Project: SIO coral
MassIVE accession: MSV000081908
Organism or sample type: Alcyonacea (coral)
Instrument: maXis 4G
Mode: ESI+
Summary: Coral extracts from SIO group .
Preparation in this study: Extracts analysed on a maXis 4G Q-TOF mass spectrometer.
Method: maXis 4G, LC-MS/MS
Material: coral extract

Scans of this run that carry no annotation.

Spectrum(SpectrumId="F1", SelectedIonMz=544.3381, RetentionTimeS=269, ms2={124.998: 9, 159.091: 7, 184.071: 100, 185.077: 13, 317.166: 5, 455.276: 4, 526.332: 4, 542.342: 7, 544.337: 33})

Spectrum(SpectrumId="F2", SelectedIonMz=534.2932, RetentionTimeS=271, ms2={91.051: 19, 147.030: 22, 156.036: 33, 163.147: 36, 198.086: 36, 261.222: 60, 262.226: 19, 277.133: 49, 335.253: 23, 353.266: 100, 354.273: 30, 355.273: 25, 493.602: 18, 534.299: 56})

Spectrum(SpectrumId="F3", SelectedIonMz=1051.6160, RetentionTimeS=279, ms2={243.210: 2, 244.214: 2, 353.266: 3, 447.254: 3, 534.286: 5, 534.800: 4, 536.802: 3, 537.185: 3, 537.301: 100, 538.305: 50, 539.306: 14, 540.314: 2, 791.448: 2, 791.946: 4})

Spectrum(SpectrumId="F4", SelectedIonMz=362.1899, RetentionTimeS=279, ms2={217.087: 7, 228.096: 7, 230.095: 8, 232.109: 12, 233.112: 8, 235.072: 7, 244.107: 8, 245.120: 10, 246.128: 9, 362.188: 100})

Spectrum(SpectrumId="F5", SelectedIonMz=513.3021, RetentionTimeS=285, ms2={95.087: 6, 121.094: 10, 133.097: 12, 156.034: 8, 173.131: 8, 233.219: 6, 243.171: 6, 243.210: 7, 261.219: 21, 336.257: 6, 353.266: 22, 374.157: 7, 429.262: 8, 513.302: 100})

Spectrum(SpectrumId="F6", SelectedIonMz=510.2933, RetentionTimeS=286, ms2={87.888: 47, 179.103: 48, 219.209: 48, 237.221: 42, 239.123: 43, 305.959: 43, 311.258: 73, 312.263: 51, 329.269: 100, 346.154: 43, 351.241: 41, 491.235: 43, 492.235: 52, 510.292: 79})

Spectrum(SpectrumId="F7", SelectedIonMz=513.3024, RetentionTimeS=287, ms2={117.067: 6, 118.030: 6, 121.100: 6, 137.133: 5, 161.131: 7, 178.163: 5, 203.051: 7, 243.212: 11, 261.213: 8, 497.320: 10, 510.294: 6, 510.794: 15, 511.310: 6, 513.301: 100})

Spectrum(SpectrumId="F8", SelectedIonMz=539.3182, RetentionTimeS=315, ms2={96.094: 10, 145.106: 8, 168.917: 8, 283.128: 7, 447.027: 8, 457.285: 10, 536.810: 16, 537.278: 8, 539.318: 100})

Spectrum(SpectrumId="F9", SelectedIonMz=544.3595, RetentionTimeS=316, ms2={104.108: 6, 156.042: 6, 184.075: 6, 236.150: 8, 259.077: 6, 441.302: 11, 457.293: 27, 458.289: 5, 459.293: 5, 467.787: 5, 544.360: 100})

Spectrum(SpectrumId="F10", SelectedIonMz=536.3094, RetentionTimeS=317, ms2={135.078: 17, 147.114: 28, 156.037: 17, 159.096: 17, 163.150: 24, 237.058: 17, 245.228: 18, 246.231: 39, 263.237: 100, 278.144: 40, 324.161: 19, 337.270: 60, 355.286: 70, 536.310: 21})

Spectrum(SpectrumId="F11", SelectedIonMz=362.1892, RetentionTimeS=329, ms2={105.033: 4, 117.071: 17, 118.076: 4, 144.045: 4, 163.074: 12, 228.096: 4, 229.090: 5, 230.093: 5, 231.094: 5, 244.112: 31, 245.107: 7, 246.122: 7, 360.171: 7, 362.189: 100})

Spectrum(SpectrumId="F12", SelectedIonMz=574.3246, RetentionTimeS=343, ms2={123.116: 26, 133.103: 21, 185.039: 23, 189.163: 29, 201.036: 30, 301.252: 50, 302.262: 19, 319.264: 24, 331.096: 31, 393.298: 100, 394.302: 47, 440.205: 25, 508.266: 24, 515.302: 19})

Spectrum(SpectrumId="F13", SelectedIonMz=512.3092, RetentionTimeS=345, ms2={100.105: 16, 109.102: 20, 169.103: 15, 177.012: 17, 203.045: 18, 217.042: 17, 239.234: 47, 266.141: 22, 312.078: 14, 313.272: 54, 314.203: 16, 331.282: 100, 332.290: 12, 512.312: 19})

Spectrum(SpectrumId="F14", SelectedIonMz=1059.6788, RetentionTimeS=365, ms2={203.025: 8, 293.053: 7, 339.304: 7, 357.294: 9, 381.226: 6, 541.331: 100, 542.337: 46, 543.336: 16, 557.298: 9, 557.442: 7, 622.734: 7, 625.679: 7, 807.497: 7, 808.514: 6})

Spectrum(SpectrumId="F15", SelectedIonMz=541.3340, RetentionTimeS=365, ms2={273.171: 9, 274.172: 5, 289.149: 37, 290.149: 11, 291.170: 5, 292.147: 5, 295.162: 6, 307.158: 100, 308.161: 27, 309.188: 11, 310.189: 5, 311.185: 5, 325.167: 21, 541.332: 83})

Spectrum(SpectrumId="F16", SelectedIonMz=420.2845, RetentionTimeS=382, ms2={145.104: 4, 159.123: 5, 243.074: 5, 354.111: 4, 402.167: 4, 402.280: 8, 418.271: 6, 420.285: 100})

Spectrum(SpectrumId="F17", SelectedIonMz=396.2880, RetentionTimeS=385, ms2={133.066: 7, 159.122: 7, 171.079: 19, 187.111: 100, 188.112: 14, 199.112: 14, 213.127: 37, 214.132: 13, 225.122: 7, 227.076: 7, 227.144: 22, 269.191: 10, 378.343: 9, 396.288: 55})

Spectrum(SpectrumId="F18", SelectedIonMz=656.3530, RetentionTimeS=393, ms2={164.106: 100, 165.109: 12, 222.148: 26, 223.151: 8, 244.094: 6, 254.154: 6, 275.137: 8, 307.161: 7, 335.159: 10, 347.196: 22, 388.223: 7, 432.212: 7, 556.300: 54, 557.305: 28})

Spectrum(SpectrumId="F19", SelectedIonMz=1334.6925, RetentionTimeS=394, ms2={164.107: 3, 387.186: 3, 578.283: 24, 579.290: 6, 580.291: 3, 622.275: 10, 623.270: 7, 656.347: 4, 677.395: 2, 678.192: 4, 678.336: 100, 678.519: 3, 679.343: 43, 680.339: 15})

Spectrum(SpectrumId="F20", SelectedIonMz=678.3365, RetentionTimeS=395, ms2={164.106: 34, 244.130: 6, 327.165: 6, 333.179: 15, 382.172: 11, 387.188: 12, 397.198: 9, 442.197: 5, 518.262: 68, 519.264: 18, 578.283: 58, 579.287: 16, 622.277: 7, 678.336: 100})

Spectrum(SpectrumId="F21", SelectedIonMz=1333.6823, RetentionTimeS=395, ms2={519.268: 3, 578.283: 36, 579.287: 13, 580.296: 4, 622.270: 17, 623.279: 2, 678.218: 2, 678.337: 100, 678.427: 4, 679.339: 38, 680.343: 6, 681.341: 3})

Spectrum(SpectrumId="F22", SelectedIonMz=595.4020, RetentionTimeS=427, ms2={289.176: 3, 301.199: 13, 309.148: 3, 316.964: 3, 317.177: 80, 318.143: 3, 318.181: 16, 319.188: 3, 320.210: 3, 335.188: 100, 336.193: 26, 337.194: 6, 338.226: 3, 353.194: 5})

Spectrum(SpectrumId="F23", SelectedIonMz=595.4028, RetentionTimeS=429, ms2={117.070: 4, 159.082: 4, 237.163: 5, 239.181: 4, 301.199: 21, 302.201: 5, 317.178: 70, 318.180: 20, 319.196: 5, 335.189: 100, 336.192: 16, 337.189: 5, 353.199: 5, 435.348: 5})

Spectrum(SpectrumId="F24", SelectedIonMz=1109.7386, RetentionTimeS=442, ms2={507.228: 3, 509.322: 100, 510.327: 39, 511.329: 7, 531.342: 3, 605.395: 4, 623.264: 3, 623.341: 4, 623.404: 37, 624.409: 17, 625.416: 5, 626.417: 3})

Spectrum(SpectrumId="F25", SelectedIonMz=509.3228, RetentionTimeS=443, ms2={110.098: 3, 119.077: 3, 141.071: 4, 166.079: 4, 175.038: 4, 230.107: 3, 233.098: 3, 244.120: 2, 245.092: 2, 329.171: 3, 330.178: 3, 506.300: 3, 507.302: 2, 509.323: 100})

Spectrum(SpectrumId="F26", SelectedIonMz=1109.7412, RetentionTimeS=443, ms2={509.322: 100, 510.325: 32, 511.328: 7, 623.406: 35, 624.409: 17, 625.411: 3})

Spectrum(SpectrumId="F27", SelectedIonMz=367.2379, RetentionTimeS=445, ms2={115.053: 9, 131.088: 10, 133.067: 28, 156.132: 13, 172.115: 11, 202.079: 7, 205.103: 8, 216.088: 7, 231.113: 13, 233.141: 11, 261.120: 7, 356.245: 8, 365.184: 16, 367.237: 100})

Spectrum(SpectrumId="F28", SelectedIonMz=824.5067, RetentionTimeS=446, ms2={125.000: 3, 143.012: 4, 183.032: 5, 184.073: 100, 185.075: 13, 212.103: 5, 317.177: 5, 335.194: 10, 403.330: 4, 424.227: 5, 427.251: 3, 546.373: 4, 822.018: 7, 824.510: 28})

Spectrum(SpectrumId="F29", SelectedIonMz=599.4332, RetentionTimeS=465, ms2={133.099: 12, 157.102: 7, 167.108: 16, 303.215: 8, 319.195: 16, 320.192: 11, 321.227: 10, 337.203: 100, 338.206: 22, 339.212: 12, 339.234: 9, 355.211: 29, 583.415: 10, 599.436: 12})

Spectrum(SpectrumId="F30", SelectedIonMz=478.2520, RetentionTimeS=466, ms2={73.013: 5, 117.070: 20, 215.080: 7, 216.100: 6, 227.082: 6, 244.111: 14, 245.099: 7, 246.126: 6, 283.172: 6, 361.154: 10, 362.166: 8, 457.197: 6, 475.247: 6, 478.249: 100})

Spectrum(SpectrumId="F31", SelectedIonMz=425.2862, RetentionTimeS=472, ms2={105.073: 6, 131.088: 6, 162.100: 6, 193.158: 6, 194.114: 4, 293.120: 5, 329.202: 5, 345.257: 6, 391.296: 4, 423.269: 4, 423.315: 7, 425.287: 100})

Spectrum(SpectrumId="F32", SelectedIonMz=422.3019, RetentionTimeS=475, ms2={120.086: 1, 149.022: 1, 167.991: 1, 171.136: 2, 205.109: 1, 304.278: 1, 309.131: 1, 404.291: 23, 404.437: 1, 405.295: 9, 406.298: 1, 420.201: 1, 420.270: 1, 422.301: 100})

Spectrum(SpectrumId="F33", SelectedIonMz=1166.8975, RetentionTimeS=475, ms2={404.291: 38, 404.370: 2, 405.295: 14, 406.292: 4, 422.301: 100, 423.304: 38, 424.311: 6, 785.593: 37, 786.593: 22, 787.598: 7})

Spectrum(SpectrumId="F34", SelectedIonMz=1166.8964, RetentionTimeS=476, ms2={329.395: 5, 403.123: 4, 404.290: 34, 405.291: 6, 422.302: 100, 422.375: 7, 423.305: 35, 424.305: 7, 785.480: 4, 785.528: 4, 785.593: 41, 786.595: 28, 787.602: 10, 879.444: 5})

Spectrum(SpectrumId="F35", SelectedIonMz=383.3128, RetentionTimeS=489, ms2={131.086: 17, 133.103: 32, 134.109: 17, 143.086: 46, 159.118: 55, 160.118: 29, 173.131: 35, 187.145: 18, 298.268: 19, 300.231: 75, 301.204: 15, 301.239: 24, 381.343: 28, 383.313: 100})

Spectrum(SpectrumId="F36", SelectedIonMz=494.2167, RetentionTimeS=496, ms2={117.068: 14, 119.085: 13, 183.113: 11, 195.115: 10, 208.088: 10, 244.111: 8, 263.104: 9, 265.157: 91, 266.159: 20, 343.205: 100, 344.208: 34, 476.235: 27, 477.233: 11, 494.222: 9})

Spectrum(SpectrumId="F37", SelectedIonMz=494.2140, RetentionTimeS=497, ms2={131.051: 7, 133.062: 7, 187.110: 20, 205.100: 11, 237.162: 11, 244.113: 7, 265.157: 86, 266.160: 22, 343.204: 100, 344.207: 30, 376.133: 9, 476.238: 20, 477.240: 10, 494.220: 9})

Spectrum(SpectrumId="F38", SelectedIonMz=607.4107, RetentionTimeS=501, ms2={119.051: 7, 187.976: 7, 225.079: 7, 244.105: 6, 247.084: 7, 269.198: 5, 310.318: 7, 327.225: 5, 464.198: 7, 515.338: 11, 516.347: 7, 605.367: 5, 605.424: 5, 607.412: 100})

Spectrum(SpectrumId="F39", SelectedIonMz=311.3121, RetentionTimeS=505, ms2={102.093: 11, 106.071: 8, 116.107: 8, 129.066: 8, 130.124: 7, 175.146: 11, 183.109: 9, 185.127: 8, 228.231: 100, 229.236: 24, 229.270: 7, 309.219: 8, 309.254: 13, 311.312: 45})

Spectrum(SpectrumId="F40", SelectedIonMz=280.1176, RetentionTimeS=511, ms2={95.091: 4, 107.087: 4, 110.017: 4, 124.018: 6, 135.012: 5, 149.137: 3, 150.026: 3, 167.994: 100, 168.995: 12, 169.988: 14, 170.993: 4, 247.240: 6, 265.253: 3, 280.117: 52})

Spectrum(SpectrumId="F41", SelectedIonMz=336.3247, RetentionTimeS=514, ms2={91.055: 4, 117.064: 4, 119.084: 4, 121.099: 3, 125.096: 3, 128.104: 4, 135.114: 4, 139.108: 4, 149.135: 3, 195.117: 5, 236.238: 4, 254.245: 14, 313.272: 4, 336.325: 100})

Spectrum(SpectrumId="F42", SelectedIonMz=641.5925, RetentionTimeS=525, ms2={100.133: 5, 117.050: 5, 117.067: 5, 245.093: 5, 310.307: 26, 332.118: 3, 332.292: 100, 333.294: 46, 334.288: 5, 336.328: 10, 437.357: 6, 639.288: 4, 639.377: 4, 639.422: 4})

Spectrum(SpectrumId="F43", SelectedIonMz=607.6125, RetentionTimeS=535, ms2={119.087: 8, 133.103: 5, 136.985: 6, 212.205: 6, 214.162: 5, 223.140: 5, 231.113: 6, 259.212: 6, 298.309: 84, 299.312: 31, 310.310: 100, 311.313: 31, 432.175: 5, 482.233: 6})

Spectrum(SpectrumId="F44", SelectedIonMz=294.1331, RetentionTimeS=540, ms2={109.009: 4, 124.022: 9, 167.993: 100, 168.996: 35, 169.992: 14, 171.117: 4, 294.132: 76})

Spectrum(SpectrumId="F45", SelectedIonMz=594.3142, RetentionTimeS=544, ms2={115.053: 9, 116.106: 7, 117.069: 20, 161.092: 9, 173.136: 7, 194.106: 6, 216.093: 6, 233.095: 9, 244.111: 20, 298.309: 100, 299.316: 15, 591.405: 6, 592.392: 6, 594.318: 39})

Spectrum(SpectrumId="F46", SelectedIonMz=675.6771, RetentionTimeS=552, ms2={256.264: 55, 257.266: 10, 338.343: 100, 338.944: 4, 339.345: 70, 340.348: 6})

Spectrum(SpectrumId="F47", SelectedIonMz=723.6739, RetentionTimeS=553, ms2={135.118: 4, 256.262: 7, 304.261: 2, 313.279: 2, 338.341: 9, 339.342: 8, 382.329: 2, 384.329: 4, 386.277: 4, 386.340: 100, 387.343: 29, 388.347: 12, 389.292: 3, 499.381: 2})

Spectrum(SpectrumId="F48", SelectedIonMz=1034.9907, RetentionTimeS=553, ms2={360.322: 100, 361.325: 21, 362.328: 2, 697.657: 24, 698.660: 13, 699.663: 3})

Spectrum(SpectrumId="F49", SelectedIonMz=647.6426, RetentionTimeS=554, ms2={114.091: 7, 142.118: 5, 191.175: 4, 232.086: 5, 256.262: 30, 257.265: 10, 310.309: 100, 311.311: 16, 312.292: 5, 312.319: 4, 338.338: 56, 339.343: 15, 349.094: 6, 645.464: 5})

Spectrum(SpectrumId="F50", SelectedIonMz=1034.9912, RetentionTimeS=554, ms2={360.322: 100, 361.323: 29, 362.325: 4, 697.656: 18, 698.656: 8, 699.669: 4})

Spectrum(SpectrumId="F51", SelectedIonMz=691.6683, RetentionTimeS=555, ms2={256.261: 29, 257.263: 17, 291.102: 7, 338.340: 100, 339.279: 7, 339.342: 54, 340.357: 9, 350.342: 10, 351.343: 8, 354.335: 50, 355.293: 8, 355.337: 15, 358.309: 8, 689.443: 7})

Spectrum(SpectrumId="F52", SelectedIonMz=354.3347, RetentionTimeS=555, ms2={167.989: 7, 199.964: 14, 201.957: 17, 274.230: 7, 331.305: 6, 352.301: 9, 352.354: 25, 354.335: 100})

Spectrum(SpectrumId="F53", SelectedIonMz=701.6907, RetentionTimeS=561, ms2={256.262: 26, 257.269: 3, 282.276: 4, 338.341: 100, 339.344: 23, 340.347: 3, 364.356: 93, 365.359: 32, 366.364: 5})

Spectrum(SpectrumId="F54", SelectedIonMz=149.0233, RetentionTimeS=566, ms2={121.028: 13, 149.022: 100})

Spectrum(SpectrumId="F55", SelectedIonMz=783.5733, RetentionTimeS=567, ms2={144.112: 3, 149.024: 3, 301.140: 13, 302.144: 3, 364.351: 3, 391.280: 7, 393.296: 100, 394.299: 25, 395.305: 5, 413.265: 51, 414.268: 25, 415.229: 4, 415.269: 8, 431.273: 4})

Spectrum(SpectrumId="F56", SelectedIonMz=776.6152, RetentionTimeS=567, ms2={184.072: 6, 189.016: 4, 301.139: 9, 386.338: 15, 387.340: 4, 413.265: 100, 414.267: 25, 415.272: 4})

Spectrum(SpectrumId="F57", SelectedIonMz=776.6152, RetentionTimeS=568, ms2={171.004: 2, 184.072: 4, 189.014: 3, 301.140: 9, 302.144: 2, 386.338: 16, 387.340: 3, 391.281: 3, 413.265: 100, 414.269: 26, 415.272: 5, 431.277: 2})

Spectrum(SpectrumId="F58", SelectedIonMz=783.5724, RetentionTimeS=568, ms2={189.016: 7, 301.141: 18, 364.357: 6, 391.280: 75, 392.285: 24, 393.295: 56, 394.301: 13, 413.263: 100, 414.269: 31, 415.265: 8, 417.315: 6, 420.331: 5, 421.309: 6, 431.267: 6})

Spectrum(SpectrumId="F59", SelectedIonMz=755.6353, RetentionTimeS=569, ms2={149.022: 43, 150.026: 5, 167.033: 11, 168.039: 3, 279.157: 8, 282.279: 3, 364.356: 100, 364.421: 2, 365.359: 31, 366.363: 5, 386.337: 8, 391.281: 33, 392.284: 10, 393.297: 6})

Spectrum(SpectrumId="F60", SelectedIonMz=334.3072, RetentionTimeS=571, ms2={135.116: 4, 157.108: 4, 163.115: 4, 167.992: 5, 256.265: 11, 334.307: 100})

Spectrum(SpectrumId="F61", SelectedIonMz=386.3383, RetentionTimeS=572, ms2={111.076: 7, 121.063: 8, 129.056: 8, 131.085: 11, 135.120: 7, 147.061: 9, 249.156: 5, 306.274: 10, 312.323: 5, 384.228: 6, 384.266: 9, 386.340: 100})

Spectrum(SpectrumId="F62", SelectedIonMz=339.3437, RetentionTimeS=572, ms2={97.062: 3, 97.106: 3, 102.092: 9, 111.114: 5, 142.085: 3, 142.121: 3, 144.141: 3, 198.186: 3, 226.216: 5, 240.229: 4, 256.263: 100, 257.265: 21, 321.311: 6, 339.344: 45})

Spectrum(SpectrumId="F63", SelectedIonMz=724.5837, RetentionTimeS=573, ms2={189.017: 6, 247.239: 3, 282.278: 3, 301.139: 13, 312.324: 3, 334.310: 3, 338.335: 3, 364.276: 3, 364.356: 97, 365.357: 24, 413.264: 100, 414.269: 21, 415.268: 3, 431.284: 3})

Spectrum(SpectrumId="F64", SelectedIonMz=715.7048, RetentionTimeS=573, ms2={105.073: 10, 128.107: 8, 247.090: 7, 247.247: 7, 270.279: 27, 282.276: 6, 312.277: 7, 312.322: 9, 352.355: 100, 353.359: 33, 364.355: 86, 365.360: 23, 366.344: 10, 713.350: 8})

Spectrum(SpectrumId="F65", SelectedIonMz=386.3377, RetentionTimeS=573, ms2={149.021: 12, 149.126: 6, 159.119: 9, 167.032: 6, 257.205: 6, 306.274: 6, 312.321: 11, 384.245: 5, 384.284: 5, 384.366: 5, 386.338: 100})

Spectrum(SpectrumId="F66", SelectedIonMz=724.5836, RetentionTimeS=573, ms2={117.069: 3, 265.257: 3, 279.155: 3, 282.276: 5, 301.138: 8, 363.274: 3, 364.356: 100, 365.360: 14, 386.343: 6, 387.338: 3, 413.265: 51, 414.266: 17, 415.269: 4, 431.270: 3})

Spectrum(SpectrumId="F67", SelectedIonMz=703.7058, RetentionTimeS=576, ms2={149.022: 3, 199.967: 2, 270.278: 24, 271.280: 6, 312.324: 5, 313.329: 2, 338.341: 5, 340.357: 2, 352.355: 100, 353.358: 31, 354.364: 3, 364.354: 11, 365.366: 6, 391.292: 4})

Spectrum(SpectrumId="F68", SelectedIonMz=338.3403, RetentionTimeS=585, ms2={109.085: 4, 111.114: 4, 114.090: 4, 135.119: 5, 142.121: 5, 156.111: 4, 159.104: 5, 167.992: 13, 191.148: 4, 198.009: 5, 225.221: 4, 284.287: 4, 321.313: 4, 338.340: 100})

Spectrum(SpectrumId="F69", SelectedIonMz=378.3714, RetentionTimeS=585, ms2={97.063: 6, 105.067: 7, 128.108: 5, 149.132: 9, 213.984: 9, 254.283: 8, 378.372: 100})

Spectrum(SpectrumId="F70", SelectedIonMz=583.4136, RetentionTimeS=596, ms2={105.070: 69, 109.100: 57, 119.086: 94, 121.100: 100, 131.085: 71, 133.105: 65, 135.116: 60, 159.115: 55, 161.131: 95, 171.118: 60, 181.098: 64, 227.195: 52, 307.217: 68, 569.455: 79})

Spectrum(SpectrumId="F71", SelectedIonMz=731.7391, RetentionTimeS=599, ms2={284.295: 49, 285.297: 8, 366.374: 100, 367.000: 4, 367.376: 74, 368.378: 6})

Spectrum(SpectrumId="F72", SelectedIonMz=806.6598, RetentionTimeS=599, ms2={182.106: 8, 184.072: 11, 313.265: 9, 315.155: 14, 366.372: 12, 367.376: 10, 388.333: 9, 388.369: 20, 438.502: 13, 441.228: 8, 441.293: 100, 442.299: 44, 443.302: 11, 444.338: 8})

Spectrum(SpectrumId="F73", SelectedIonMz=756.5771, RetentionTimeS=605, ms2={135.118: 12, 144.098: 14, 236.147: 49, 275.270: 12, 284.295: 18, 366.371: 100, 367.376: 19, 389.358: 14, 392.386: 73, 393.394: 36, 494.350: 14, 496.357: 55, 754.522: 20, 756.574: 57})

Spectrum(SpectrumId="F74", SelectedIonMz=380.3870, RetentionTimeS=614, ms2={116.108: 6, 135.127: 5, 141.128: 5, 151.137: 4, 170.107: 5, 199.964: 23, 200.964: 6, 296.298: 6, 298.309: 76, 299.313: 19, 300.312: 4, 378.317: 5, 378.372: 12, 380.387: 100})

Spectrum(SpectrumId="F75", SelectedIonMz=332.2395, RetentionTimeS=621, ms2={136.022: 6, 138.036: 6, 149.028: 15, 150.039: 7, 162.039: 9, 175.046: 8, 178.068: 6, 185.106: 6, 190.070: 6, 274.169: 5, 332.239: 100})

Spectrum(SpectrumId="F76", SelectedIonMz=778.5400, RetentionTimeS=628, ms2={167.055: 38, 184.071: 49, 223.060: 70, 236.147: 49, 285.010: 53, 297.083: 38, 301.058: 40, 355.070: 68, 361.020: 37, 371.099: 100, 445.120: 46, 496.363: 95, 522.379: 54, 775.526: 45})

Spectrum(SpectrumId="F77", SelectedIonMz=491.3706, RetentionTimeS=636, ms2={137.130: 6, 147.116: 6, 185.096: 5, 281.193: 6, 309.222: 6, 311.233: 5, 323.230: 6, 336.237: 7, 488.428: 7, 491.369: 100})

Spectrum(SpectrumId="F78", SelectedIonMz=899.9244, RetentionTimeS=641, ms2={135.117: 4, 233.171: 4, 268.298: 11, 269.299: 4, 312.326: 12, 313.330: 5, 394.402: 100, 395.404: 30, 396.410: 10, 506.527: 31, 506.602: 5, 507.525: 14, 508.534: 4, 606.260: 4})

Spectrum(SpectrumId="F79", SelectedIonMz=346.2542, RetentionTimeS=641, ms2={149.029: 15, 162.035: 4, 178.068: 5, 346.254: 100})

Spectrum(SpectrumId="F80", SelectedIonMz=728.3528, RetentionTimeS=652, ms2={117.146: 24, 144.174: 18, 184.161: 19, 208.222: 14, 236.262: 33, 250.259: 20, 269.231: 19, 279.216: 21, 280.197: 15, 474.555: 18, 494.577: 100, 651.792: 16, 723.083: 18, 726.735: 19})

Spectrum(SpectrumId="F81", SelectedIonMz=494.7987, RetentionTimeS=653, ms2={168.072: 8, 269.315: 6, 311.386: 6, 492.680: 10, 494.799: 100})

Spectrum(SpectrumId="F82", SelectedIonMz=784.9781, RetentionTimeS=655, ms2={144.171: 18, 157.194: 10, 159.193: 12, 162.188: 14, 236.234: 13, 236.261: 76, 496.598: 52, 497.606: 11, 504.604: 12, 522.623: 52, 523.629: 20, 524.639: 27, 782.963: 23, 784.979: 100})

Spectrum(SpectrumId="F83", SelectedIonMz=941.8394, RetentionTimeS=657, ms2={265.312: 9, 313.344: 10, 314.341: 7, 339.367: 10, 340.365: 7, 539.362: 10, 557.350: 9, 557.369: 7, 659.517: 17, 661.409: 7, 685.532: 18, 939.727: 10, 939.789: 8, 941.842: 100})

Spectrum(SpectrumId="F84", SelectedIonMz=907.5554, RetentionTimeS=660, ms2={253.133: 13, 461.188: 10, 535.232: 39, 536.232: 15, 561.211: 18, 579.222: 87, 580.226: 37, 581.231: 16, 611.249: 14, 629.258: 72, 630.259: 25, 903.560: 18, 904.566: 12, 907.554: 100})

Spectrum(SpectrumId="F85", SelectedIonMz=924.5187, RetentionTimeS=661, ms2={539.192: 27, 567.181: 52, 585.196: 57, 586.196: 28, 599.212: 34, 625.262: 28, 627.206: 100, 628.212: 72, 629.212: 39, 645.217: 93, 646.218: 46, 647.214: 39, 922.007: 62, 924.515: 46})

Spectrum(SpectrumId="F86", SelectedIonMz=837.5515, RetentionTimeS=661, ms2={346.184: 18, 362.151: 17, 364.178: 15, 390.178: 57, 391.183: 63, 392.187: 17, 515.260: 22, 523.233: 21, 541.240: 56, 542.245: 16, 557.235: 16, 559.252: 100, 560.255: 33, 837.547: 56})

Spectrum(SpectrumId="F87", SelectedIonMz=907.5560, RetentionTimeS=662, ms2={253.132: 11, 460.182: 6, 533.217: 7, 535.233: 24, 536.236: 11, 551.228: 7, 552.232: 6, 579.223: 100, 580.226: 32, 581.230: 9, 629.258: 28, 630.261: 11, 903.559: 9, 907.557: 42})

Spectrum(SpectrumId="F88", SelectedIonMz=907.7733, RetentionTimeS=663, ms2={522.274: 17, 535.362: 30, 567.324: 34, 568.327: 16, 579.361: 100, 580.368: 36, 581.368: 17, 585.337: 20, 627.356: 74, 628.361: 42, 629.363: 21, 629.413: 42, 903.782: 24, 907.771: 43})

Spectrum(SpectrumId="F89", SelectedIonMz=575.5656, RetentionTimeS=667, ms2={163.188: 7, 199.104: 5, 227.253: 5, 362.263: 6, 463.411: 21, 464.412: 9, 519.482: 6, 535.405: 9, 536.398: 7, 537.350: 6, 572.657: 9, 573.546: 7, 573.595: 7, 575.564: 100})

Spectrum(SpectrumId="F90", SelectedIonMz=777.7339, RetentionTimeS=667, ms2={203.104: 4, 239.291: 4, 313.346: 8, 337.351: 9, 338.363: 5, 495.413: 7, 497.425: 29, 498.429: 7, 499.440: 5, 521.434: 13, 522.439: 6, 524.451: 4, 775.721: 4, 777.735: 100})

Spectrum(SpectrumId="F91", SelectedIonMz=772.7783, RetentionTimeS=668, ms2={173.191: 9, 239.295: 11, 245.287: 10, 263.296: 15, 311.329: 12, 313.347: 100, 314.353: 28, 337.352: 75, 338.357: 17, 339.368: 14, 497.419: 9, 521.429: 11, 575.645: 35, 576.645: 16})
